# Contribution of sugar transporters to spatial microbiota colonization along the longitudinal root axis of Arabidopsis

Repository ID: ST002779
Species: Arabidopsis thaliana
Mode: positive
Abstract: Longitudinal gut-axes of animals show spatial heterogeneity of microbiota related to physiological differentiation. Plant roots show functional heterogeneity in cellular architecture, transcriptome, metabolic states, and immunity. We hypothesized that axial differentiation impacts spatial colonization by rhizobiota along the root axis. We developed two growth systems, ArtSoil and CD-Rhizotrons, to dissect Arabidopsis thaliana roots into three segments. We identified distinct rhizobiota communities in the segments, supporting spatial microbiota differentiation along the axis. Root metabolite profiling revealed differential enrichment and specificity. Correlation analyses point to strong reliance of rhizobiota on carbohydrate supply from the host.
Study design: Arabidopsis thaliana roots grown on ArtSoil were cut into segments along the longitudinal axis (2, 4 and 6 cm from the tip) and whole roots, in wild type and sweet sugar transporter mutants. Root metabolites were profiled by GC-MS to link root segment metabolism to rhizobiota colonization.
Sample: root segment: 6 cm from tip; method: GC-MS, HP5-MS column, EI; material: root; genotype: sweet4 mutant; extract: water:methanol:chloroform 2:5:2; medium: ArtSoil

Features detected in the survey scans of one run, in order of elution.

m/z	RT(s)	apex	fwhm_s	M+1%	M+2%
85.1	428	1.3e4	2	-	-
99.1	428	1.3e4	2	-	-
114.0	428	1.1e4	2	-	-
151.0	428	1.1e4	1	-	-
113.0	428	1.0e4	2	-	-
189.1	428	9.3e3	2	-	-
143.0	428	5.6e3	4	-	-
84.0	428	4.5e3	2	-	-
137.0	428	3.3e3	2	11	-
128.0	428	2.7e3	2	-	-
129.0	428	6.8e3	2	-	-
98.1	428	1.8e3	3	-	-
177.0	429	5.6e3	2	22	-
250.9	429	1.6e3	1	26	-
339.0	430	1.7e3	1	-	-
248.9	430	1.4e3	2	-	-
81.0	430	5.6e3	2	-	-
111.1	430	3.6e3	2	-	-
153.9	430	1.7e3	2	-	-
112.0	430	2.5e3	2	-	-
113.0	430	7.2e3	2	-	-
98.0	430	3.2e3	3	-	-
160.0	433	2.1e3	2	20	-
101.0	433	7.2e3	1	-	-
129.0	433	4.5e3	1	-	-
116.0	433	3.4e3	2	-	-
173.1	433	3.1e3	2	-	-
102.0	433	1.4e3	2	-	-
111.0	433	2.9e3	2	-	-
137.0	436	3.7e3	2	-	-
138.0	436	2.3e3	2	18	-
171.0	436	2.1e3	2	-	-
188.1	437	5.4e3	1	21	-
170.0	437	3.3e3	2	-	-
129.1	437	2.1e3	2	-	-
146.1	437	5.7e3	2	-	-
165.0	437	3.0e3	1	19	-
356.0	437	2.3e3	1	-	-
355.0	437	4.9e3	2	-	-
267.0	437	4.3e3	2	31	15
152.0	438	3.6e3	2	20	18
71.1	440	1.2e4	2	-	-
85.1	440	1.0e4	2	-	-
99.1	440	3.4e3	2	-	-
191.0	440	2.4e3	2	-	-
200.0	440	1.5e3	2	-	-
201.1	442	2.3e3	2	-	-
187.1	444	1.3e4	1	18	7
117.0	444	8.8e3	2	-	-
129.0	444	2.8e3	3	-	-
128.1	445	1.3e4	2	-	-
355.0	445	2.8e3	1	35	25
266.9	445	2.5e3	2	-	-
158.9	446	1.8e3	1	-	-
216.1	447	1.2e4	1	24	10
188.1	447	1.1e4	1	22	12
114.1	447	5.9e3	1	-	-
179.0	447	2.4e3	3	-	-
231.1	447	2.4e3	1	-	-
146.1	447	4.7e3	2	-	-
102.0	447	2.1e3	2	-	-
116.0	447	1.6e3	3	-	-
106.0	448	5.0e3	2	-	-
178.0	448	2.0e3	2	-	-
165.0	448	9.6e3	1	14	9
195.0	448	3.6e3	1	24	-
82.4	448	2.0e3	1	-	-
103.0	451	6.3e3	3	-	-
189.0	451	3.0e3	2	-	-
172.0	451	2.0e3	2	-	-
249.0	451	1.0e4	1	28	-
266.0	451	5.2e3	1	-	-
191.0	451	4.9e3	2	23	-
250.9	451	4.2e3	1	29	17
267.0	451	4.0e3	2	31	11
192.9	451	2.8e3	1	21	-
205.0	451	2.2e3	2	24	-
353.1	451	1.7e3	2	39	-
221.0	451	1.6e3	1	21	20
146.1	451	8.7e3	1	-	-
188.1	451	5.4e3	2	-	-
170.1	451	4.9e3	3	-	-
142.0	451	2.5e3	2	-	-
285.0	451	2.2e3	1	-	-
171.1	451	1.6e3	2	-	-
187.1	452	7.0e3	1	-	-
355.0	453	1.6e3	1	29	-
95.0	453	1.5e3	4	-	-
97.0	453	4.7e3	2	-	-
68.1	453	3.3e3	2	-	-
109.0	453	3.2e3	2	-	-
82.0	454	2.1e3	2	-	-
124.1	454	2.0e3	2	-	-
98.0	454	7.0e3	2	-	-
89.0	454	4.3e3	2	-	-
119.0	454	2.7e3	2	-	-
137.0	454	2.4e3	1	-	-
225.0	454	1.8e3	1	-	-
180.9	454	1.6e3	2	21	-
211.0	454	1.2e4	1	18	9
256.1	454	1.1e4	1	18	11
135.0	454	7.8e3	2	-	-
195.0	454	7.1e3	1	14	18
120.9	454	1.6e3	1	-	-
167.0	454	1.6e3	1	-	-
166.0	456	2.0e3	2	-	-
151.0	456	2.6e3	2	-	-
187.0	459	2.0e3	1	-	-
146.1	461	1.3e4	2	-	-
104.0	461	9.5e3	1	-	-
100.0	461	8.4e3	2	-	-
101.1	461	6.5e3	2	-	-
105.0	461	4.8e3	2	-	-
61.0	461	3.7e3	2	-	-
87.0	461	3.0e3	3	-	-
172.0	461	2.2e3	2	-	-
173.0	461	1.8e3	2	-	-
157.0	461	1.8e3	2	-	-
191.1	461	1.3e4	2	21	15
119.1	461	1.2e4	2	14	8
176.1	461	1.2e4	1	22	9
171.0	461	6.0e3	2	-	-
162.0	461	5.8e3	1	20	10
116.0	461	5.5e3	1	-	-
218.1	461	4.6e3	2	25	12
117.0	461	4.4e3	2	-	-
88.0	461	3.9e3	2	-	-
80.6	461	2.8e3	1	-	-
189.0	461	2.8e3	2	-	-
204.0	461	2.0e3	1	-	-
190.0	461	1.7e3	2	-	-
188.0	461	1.6e3	1	-	-
115.0	461	2.8e3	2	-	-
253.0	461	8.3e3	1	24	11
227.0	461	2.8e3	1	19	12
236.9	461	2.4e3	1	23	17
225.0	462	3.1e3	1	23	-
172.0	463	2.2e3	2	-	-
231.0	463	1.7e3	1	25	-
216.0	463	4.8e3	2	25	-
188.0	463	3.9e3	1	22	-
68.1	464	2.4e3	2	-	-
83.1	464	1.0e4	2	-	-
141.1	464	9.9e3	1	15	-
97.0	464	7.1e3	2	-	-
140.1	464	5.6e3	2	-	-
82.0	464	3.9e3	2	-	-
67.0	464	3.3e3	2	-	-
128.1	464	2.8e3	2	-	-
111.1	464	2.2e3	2	-	-
139.0	465	4.2e3	2	-	-
89.0	466	2.7e3	2	-	-
145.0	467	1.4e3	2	-	-
201.1	468	3.3e3	1	19	-
141.1	468	3.1e3	2	-	-
112.1	469	1.0e4	2	-	-
82.0	469	2.7e3	2	-	-
181.0	469	7.5e3	2	10	-
152.0	469	1.5e3	2	-	-
169.0	469	1.6e3	1	-	-
233.0	470	1.5e3	1	-	-
85.1	472	1.1e4	2	-	-
89.0	472	2.3e3	2	-	-
216.1	472	1.5e3	2	-	-
98.1	474	6.1e3	2	-	-
99.1	474	5.0e3	2	-	-
113.1	474	4.6e3	2	-	-
112.1	474	4.5e3	2	-	-
141.1	474	2.8e3	3	-	-
214.1	475	1.7e3	2	-	-
95.1	475	2.4e3	1	-	-
95.0	475	2.2e3	4	-	-
63.0	475	4.2e3	2	-	-
108.0	475	4.0e3	2	-	-
121.0	475	2.0e3	1	-	-
120.0	475	1.7e3	2	-	-
285.1	476	1.3e4	1	16	6
72.1	476	1.3e4	2	-	-
118.0	476	6.7e3	2	-	-
116.0	476	5.5e3	2	-	-
91.0	476	5.4e3	2	-	-
143.0	476	3.6e3	2	-	-
88.0	476	2.8e3	2	-	-
61.0	476	2.8e3	2	-	-
198.0	476	2.3e3	2	-	-
194.9	476	2.2e3	1	19	-
200.0	476	2.1e3	1	-	-
232.0	476	2.1e3	1	-	-
109.0	476	1.8e3	2	-	-
203.9	476	1.5e3	1	-	-
103.9	476	1.6e3	2	-	-
132.0	476	6.6e3	2	-	-
173.1	476	1.5e3	1	-	-
215.1	476	8.8e3	1	21	-
83.1	476	3.9e3	1	-	-
145.0	476	1.9e3	2	-	-
264.9	478	2.0e3	1	31	26
117.0	478	1.1e4	2	-	-
369.1	478	6.7e3	1	38	-
371.1	478	2.0e3	1	25	-
